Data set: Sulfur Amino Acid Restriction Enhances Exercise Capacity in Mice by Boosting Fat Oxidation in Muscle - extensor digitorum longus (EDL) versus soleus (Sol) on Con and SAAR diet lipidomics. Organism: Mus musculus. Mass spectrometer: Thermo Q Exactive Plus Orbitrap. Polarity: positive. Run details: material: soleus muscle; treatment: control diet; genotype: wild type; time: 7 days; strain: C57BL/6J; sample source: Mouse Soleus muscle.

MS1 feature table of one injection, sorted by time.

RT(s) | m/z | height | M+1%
573 | 408.368 | 9.3e5 | 12
573 | 376.318 | 8.1e5 | 17
573 | 870.548 | 7.1e5 | 53
573 | 659.481 | 5.9e5 | 67
573 | 391.341 | 4.7e5 | 21
573 | 278.245 | 3.9e5 | -
573 | 269.190 | 3.6e5 | -
573 | 475.375 | 3.4e5 | -
573 | 413.323 | 3.4e5 | -
574 | 335.198 | 2.5e6 | 25
574 | 267.210 | 1.6e6 | 19
574 | 336.326 | 6.8e5 | 18
574 | 354.336 | 6.3e5 | 24
574 | 423.214 | 4.8e5 | 25
574 | 345.180 | 4.8e5 | -
574 | 645.388 | 4.1e5 | 41
574 | 806.504 | 4.1e5 | 50
574 | 838.124 | 3.0e5 | 45
574 | 349.271 | 2.9e5 | -
575 | 326.305 | 7.8e5 | 23
575 | 419.349 | 6.8e5 | -
575 | 503.407 | 5.7e5 | 27
575 | 446.347 | 5.0e5 | 18
575 | 744.582 | 4.4e5 | 43
575 | 554.462 | 4.2e5 | 33
575 | 367.356 | 3.9e5 | -
575 | 580.530 | 3.0e5 | -
575 | 348.287 | 2.7e5 | -
575 | 295.206 | 2.5e5 | -
577 | 317.247 | 1.1e6 | 21
577 | 498.451 | 6.9e5 | 31
577 | 481.425 | 6.8e5 | 30
577 | 372.347 | 5.3e5 | -
577 | 637.468 | 5.1e5 | 75
577 | 293.283 | 3.6e5 | -
577 | 335.294 | 3.4e5 | -
577 | 608.473 | 3.0e5 | -
577 | 700.441 | 2.9e5 | -
578 | 429.321 | 6.9e5 | 22
578 | 451.303 | 5.9e5 | 24
578 | 404.352 | 2.6e5 | -
580 | 353.341 | 2.0e6 | 23
580 | 291.268 | 1.1e6 | 20
580 | 315.195 | 2.5e5 | -
581 | 458.383 | 8.4e5 | 21
581 | 538.387 | 5.2e5 | 26
581 | 369.336 | 4.5e5 | 22
581 | 615.455 | 4.3e5 | 69
581 | 297.221 | 3.5e5 | -
582 | 337.213 | 1.6e6 | 23
582 | 435.419 | 5.7e5 | 30
582 | 318.242 | 4.8e5 | 22
582 | 281.190 | 4.6e5 | 21
582 | 315.232 | 3.5e5 | -
582 | 475.412 | 3.3e5 | -
582 | 466.249 | 2.8e5 | -
582 | 673.420 | 2.7e5 | -
584 | 255.210 | 2.2e6 | 21
584 | 347.315 | 7.6e5 | 19
584 | 369.297 | 6.6e5 | 20
584 | 270.279 | 5.5e5 | -
584 | 456.404 | 5.5e5 | 32
584 | 445.120 | 4.5e5 | 27
584 | 510.436 | 4.2e5 | 32
584 | 700.557 | 4.2e5 | 40
584 | 687.603 | 4.0e5 | 51
584 | 364.341 | 3.5e5 | -
584 | 359.195 | 3.4e5 | -
584 | 309.218 | 3.4e5 | -
584 | 277.252 | 2.9e5 | -
584 | 497.467 | 2.5e5 | -
585 | 313.273 | 1.6e6 | 20
585 | 353.266 | 1.2e6 | 18
585 | 593.442 | 5.2e5 | 64
585 | 564.447 | 2.5e5 | -
585 | 790.509 | 2.5e5 | 53
587 | 321.240 | 1.8e6 | 20
587 | 281.247 | 9.4e5 | 23
587 | 251.046 | 5.0e5 | -
587 | 331.284 | 4.6e5 | -
587 | 679.634 | 3.9e5 | 51
587 | 371.101 | 3.8e5 | -
587 | 359.294 | 3.1e5 | -
588 | 451.414 | 4.9e5 | -
589 | 282.279 | 2.4e6 | 19
589 | 466.329 | 2.1e6 | 25
589 | 656.530 | 4.7e5 | 37
589 | 304.260 | 4.7e5 | -
589 | 571.429 | 3.6e5 | 67
589 | 391.203 | 2.7e5 | -
591 | 291.195 | 7.8e5 | 21
591 | 295.299 | 4.7e5 | 22
591 | 468.440 | 4.4e5 | -
591 | 555.242 | 4.2e5 | 33
592 | 320.258 | 2.7e6 | 21
592 | 699.603 | 2.0e6 | 50
592 | 257.226 | 9.8e5 | 21
592 | 721.584 | 4.0e5 | 46
592 | 482.420 | 3.5e5 | 26
594 | 368.424 | 1.4e6 | 23
594 | 466.410 | 4.5e5 | -
594 | 549.415 | 3.6e5 | 56
594 | 685.624 | 2.5e5 | -
595 | 325.270 | 5.2e5 | -
596 | 271.205 | 2.7e6 | 19
596 | 790.558 | 4.1e5 | 57
596 | 251.236 | 3.3e5 | -
596 | 303.289 | 3.1e5 | -
598 | 381.372 | 1.2e6 | 27
598 | 484.435 | 8.0e5 | 33
598 | 463.413 | 5.3e5 | -
598 | 612.503 | 4.7e5 | 33
598 | 806.552 | 4.0e5 | 48
598 | 550.519 | 3.0e5 | 34
598 | 527.402 | 2.6e5 | 74
598 | 480.440 | 2.4e5 | -
601 | 754.738 | 2.1e6 | 50
601 | 782.770 | 1.8e6 | 61
601 | 365.340 | 1.3e6 | 21
601 | 777.717 | 1.2e6 | 51
601 | 726.706 | 8.3e5 | 47
601 | 763.702 | 7.6e5 | 50
601 | 826.759 | 4.7e5 | 55
601 | 840.775 | 4.6e5 | 57
601 | 770.733 | 3.8e5 | 59
601 | 798.763 | 3.7e5 | 58
601 | 347.195 | 3.2e5 | -
601 | 814.759 | 2.6e5 | 62
601 | 284.294 | 2.6e5 | -
602 | 663.638 | 6.2e5 | 46
602 | 647.568 | 4.2e5 | 48
602 | 645.627 | 3.9e5 | -
602 | 327.288 | 3.8e5 | -
602 | 339.289 | 3.4e5 | -
602 | 357.299 | 3.2e5 | -
603 | 326.304 | 2.6e6 | 17
603 | 625.586 | 1.1e6 | 39
603 | 283.205 | 6.4e5 | 27
603 | 992.744 | 4.1e5 | 41
603 | 701.020 | 3.6e5 | -
605 | 683.607 | 2.9e6 | 49
605 | 783.670 | 2.8e6 | 50
605 | 665.595 | 2.8e6 | 50
605 | 797.686 | 2.0e6 | 50
605 | 818.732 | 1.9e6 | 62
605 | 718.643 | 1.4e6 | 54
605 | 739.573 | 1.4e6 | 47
605 | 319.262 | 1.0e6 | 24
605 | 406.309 | 6.6e5 | 42
605 | 349.309 | 5.8e5 | 25
605 | 702.211 | 5.4e5 | 49
605 | 811.701 | 4.3e5 | 58
605 | 422.383 | 3.3e5 | -
605 | 297.221 | 3.2e5 | -
605 | 854.552 | 3.0e5 | 41
605 | 835.731 | 2.7e5 | -
605 | 505.388 | 2.4e5 | 64
606 | 384.325 | 1.7e6 | 29
606 | 790.701 | 1.6e6 | 47
606 | 846.727 | 1.1e6 | 54
606 | 860.743 | 9.1e5 | 62
606 | 760.691 | 8.0e5 | 50
606 | 732.659 | 7.2e5 | 47
606 | 832.711 | 4.9e5 | 76
606 | 568.477 | 4.4e5 | -
606 | 874.759 | 3.6e5 | 59
606 | 379.392 | 2.7e5 | -
606 | 273.257 | 2.6e5 | -
607 | 510.487 | 4.7e5 | 26
607 | 701.033 | 4.1e5 | -
609 | 834.728 | 4.1e5 | -
609 | 816.716 | 3.3e5 | 50
609 | 306.247 | 2.7e5 | -
610 | 404.293 | 2.0e6 | 34
610 | 533.279 | 1.3e6 | 36
610 | 552.401 | 1.2e6 | 28
610 | 310.154 | 8.9e5 | 21
610 | 491.399 | 5.9e5 | 43
610 | 948.717 | 5.6e5 | 49
610 | 804.487 | 4.8e5 | 51
612 | 283.262 | 2.4e6 | 22
612 | 393.371 | 2.1e6 | 29
612 | 310.309 | 5.9e5 | 18
612 | 790.508 | 3.8e5 | 61
612 | 880.568 | 2.6e5 | -
613 | 325.309 | 1.9e6 | 23
613 | 367.356 | 6.2e5 | 23
613 | 408.307 | 5.2e5 | 36
613 | 276.239 | 4.6e5 | -
613 | 838.557 | 3.6e5 | 45
614 | 365.301 | 1.8e6 | 23
614 | 880.190 | 4.6e5 | 40
614 | 485.430 | 3.9e5 | -
614 | 524.451 | 3.6e5 | 38
614 | 654.514 | 3.1e5 | -
614 | 431.383 | 2.8e5 | -
616 | 904.691 | 7.2e5 | 47
616 | 361.330 | 2.9e5 | -
616 | 442.424 | 2.5e5 | -
617 | 412.414 | 2.8e6 | 26
617 | 546.370 | 1.7e6 | 36
617 | 560.385 | 7.7e5 | 37
617 | 494.492 | 7.4e5 | 30
617 | 440.445 | 7.0e5 | 28
617 | 482.492 | 5.5e5 | 33
617 | 532.354 | 4.9e5 | 33
617 | 679.634 | 3.6e5 | 53
617 | 468.476 | 3.6e5 | 30
617 | 856.532 | 3.6e5 | -
617 | 788.542 | 2.9e5 | 56
619 | 332.294 | 2.0e6 | 24
619 | 417.369 | 1.3e6 | 26
619 | 270.278 | 7.3e5 | 18
619 | 407.387 | 5.5e5 | 25
619 | 425.398 | 2.9e5 | -
620 | 447.380 | 8.5e5 | 33
620 | 361.309 | 7.0e5 | 27
620 | 898.579 | 6.4e5 | -
620 | 371.294 | 2.8e5 | -
621 | 275.236 | 2.3e6 | -
621 | 465.429 | 2.2e6 | 30
621 | 328.320 | 1.2e6 | 20
621 | 860.665 | 8.9e5 | 42
621 | 538.519 | 4.7e5 | 42
621 | 564.534 | 3.0e5 | -
621 | 838.522 | 2.4e5 | -
623 | 699.603 | 1.6e6 | 58
623 | 482.456 | 1.3e6 | 35
623 | 552.534 | 1.1e6 | 40
623 | 566.550 | 4.4e5 | 42
623 | 610.488 | 3.0e5 | 35
623 | 721.584 | 2.8e5 | 57
623 | 786.707 | 2.6e5 | 53
623 | 566.513 | 2.5e5 | -
624 | 418.309 | 1.7e6 | 31
624 | 505.414 | 5.8e5 | 37
624 | 382.309 | 5.1e5 | 32
624 | 411.310 | 4.2e5 | -
624 | 899.582 | 3.3e5 | -
624 | 480.425 | 3.3e5 | -
624 | 291.195 | 2.6e5 | -
626 | 428.336 | 9.8e5 | 20
626 | 676.303 | 3.3e5 | 29
626 | 370.331 | 2.4e5 | -
627 | 346.273 | 1.3e6 | 23
627 | 351.229 | 1.1e6 | 23
627 | 816.639 | 8.8e5 | 53
627 | 433.291 | 4.5e5 | 23
629 | 557.338 | 7.3e5 | 35
629 | 715.633 | 4.0e5 | 58
629 | 339.286 | 2.9e5 | -
630 | 305.244 | 1.1e6 | 18
630 | 425.340 | 3.8e5 | 36
631 | 674.287 | 9.4e5 | 27
633 | 702.212 | 2.4e6 | 52
633 | 285.221 | 1.5e6 | -
633 | 566.462 | 2.6e5 | -
634 | 772.613 | 1.1e6 | 44
634 | 568.191 | 7.7e5 | 39
634 | 346.294 | 5.0e5 | -
634 | 485.431 | 4.5e5 | 30
634 | 408.308 | 4.2e5 | -
634 | 351.250 | 3.7e5 | -
634 | 431.383 | 3.3e5 | -
636 | 425.289 | 2.4e6 | 21
636 | 373.309 | 1.1e6 | 27
636 | 709.680 | 1.1e6 | 47
636 | 383.242 | 1.0e6 | 15
636 | 405.224 | 8.9e5 | 20
636 | 407.279 | 8.2e5 | 21
636 | 365.232 | 8.0e5 | 17
636 | 820.520 | 5.5e5 | 54
636 | 540.498 | 4.5e5 | 42
636 | 688.499 | 3.7e5 | 43
636 | 306.276 | 2.5e5 | -
637 | 779.469 | 5.8e5 | 43
637 | 523.472 | 2.7e5 | 35
638 | 774.514 | 2.0e6 | 51
638 | 341.160 | 4.2e5 | -
638 | 327.229 | 3.1e5 | -
638 | 334.310 | 2.7e5 | -
640 | 751.631 | 8.3e5 | 48
640 | 816.754 | 6.1e5 | 51
640 | 828.754 | 5.5e5 | 65
640 | 692.298 | 4.4e5 | 32
640 | 396.325 | 4.1e5 | -
641 | 473.281 | 1.7e6 | 27
641 | 560.386 | 7.9e5 | 38
641 | 477.466 | 5.3e5 | 30
641 | 574.401 | 3.6e5 | 35
641 | 787.702 | 3.5e5 | -
641 | 313.215 | 2.9e5 | -
641 | 522.436 | 2.8e5 | -
643 | 395.387 | 1.6e6 | 25
643 | 728.587 | 1.1e6 | 35
643 | 665.596 | 4.5e5 | -
643 | 352.190 | 4.4e5 | -
644 | 500.430 | 5.9e5 | 30
644 | 701.204 | 5.8e5 | -
644 | 411.382 | 4.1e5 | -
644 | 703.199 | 3.4e5 | -
644 | 367.335 | 2.5e5 | -
645 | 982.624 | 3.7e5 | 57
645 | 376.328 | 3.7e5 | -
645 | 842.154 | 2.5e5 | 43
645 | 723.185 | 2.4e5 | -
647 | 298.310 | 5.7e5 | -
650 | 359.315 | 1.3e6 | 17
650 | 684.562 | 1.0e6 | 42
650 | 510.488 | 4.4e5 | -
650 | 346.310 | 4.3e5 | -
651 | 790.558 | 1.9e6 | 46
651 | 341.304 | 1.4e6 | 20
651 | 561.418 | 1.2e6 | 30
651 | 363.252 | 9.8e5 | 23
651 | 573.417 | 8.2e5 | 35
651 | 665.596 | 5.6e5 | -
651 | 575.434 | 4.0e5 | -
651 | 547.402 | 3.7e5 | 39
651 | 293.283 | 3.0e5 | -
651 | 780.516 | 2.7e5 | 46
652 | 381.297 | 2.5e6 | 19
652 | 385.234 | 8.2e5 | 23
652 | 812.540 | 5.7e5 | 43
652 | 570.381 | 5.7e5 | 35
652 | 818.590 | 5.4e5 | 54
652 | 363.325 | 5.3e5 | -
652 | 519.371 | 5.0e5 | 26
652 | 774.563 | 4.5e5 | 46
652 | 556.366 | 3.8e5 | -
652 | 417.297 | 3.6e5 | -
652 | 441.224 | 3.5e5 | -
652 | 714.278 | 3.2e5 | -
652 | 493.461 | 3.2e5 | -
652 | 353.244 | 3.1e5 | -
652 | 658.292 | 3.1e5 | -
652 | 317.283 | 2.4e5 | -
654 | 725.606 | 2.5e6 | -
654 | 423.323 | 2.1e6 | 28
654 | 496.295 | 1.9e6 | 31
654 | 423.213 | 9.0e5 | 21
654 | 416.336 | 7.5e5 | -
654 | 734.097 | 7.2e5 | 32
654 | 421.292 | 7.2e5 | -
654 | 397.307 | 6.5e5 | 21
654 | 834.584 | 5.1e5 | 53
654 | 255.210 | 5.0e5 | -
654 | 363.156 | 4.8e5 | -
654 | 395.291 | 4.8e5 | -
654 | 293.208 | 4.7e5 | -
654 | 866.589 | 4.5e5 | 50
654 | 399.323 | 3.7e5 | -
654 | 349.271 | 3.7e5 | -
654 | 365.265 | 3.6e5 | -
654 | 532.366 | 3.5e5 | -
654 | 321.239 | 3.4e5 | -
654 | 365.105 | 3.2e5 | -
654 | 483.380 | 3.1e5 | -
654 | 266.172 | 2.9e5 | -
654 | 455.351 | 2.9e5 | -
654 | 418.222 | 2.6e5 | -
654 | 433.292 | 2.6e5 | -
654 | 456.346 | 2.5e5 | -
655 | 271.241 | 2.7e6 | 19
655 | 375.325 | 1.3e6 | -
655 | 794.155 | 1.1e6 | 38
655 | 377.340 | 9.7e5 | 26
655 | 674.287 | 8.5e5 | 28
655 | 360.323 | 7.5e5 | 28
655 | 353.341 | 6.2e5 | 22
655 | 613.365 | 5.9e5 | 33
655 | 339.325 | 5.4e5 | 23
655 | 311.234 | 5.2e5 | -
655 | 468.228 | 5.0e5 | 27
655 | 393.297 | 4.4e5 | -
655 | 301.211 | 4.3e5 | -
655 | 405.333 | 4.0e5 | -
655 | 407.313 | 4.0e5 | -
655 | 471.213 | 3.6e5 | -
655 | 705.637 | 3.6e5 | -
655 | 990.374 | 3.1e5 | 61
655 | 707.605 | 2.5e5 | -
655 | 329.283 | 2.5e5 | -
655 | 696.269 | 2.5e5 | -
657 | 315.231 | 1.4e6 | 27
657 | 406.310 | 7.3e5 | -
657 | 483.271 | 6.2e5 | -
657 | 443.220 | 4.5e5 | -
657 | 475.412 | 3.7e5 | -
657 | 844.546 | 2.5e5 | 65
657 | 545.453 | 2.5e5 | -
658 | 964.614 | 1.3e6 | 65
658 | 640.535 | 1.1e6 | 35
658 | 860.540 | 5.4e5 | 49
658 | 969.569 | 4.5e5 | 66
658 | 816.574 | 4.4e5 | 46
658 | 273.257 | 3.8e5 | -
658 | 882.585 | 3.0e5 | 53
658 | 522.488 | 2.5e5 | -
659 | 838.558 | 2.6e6 | 51
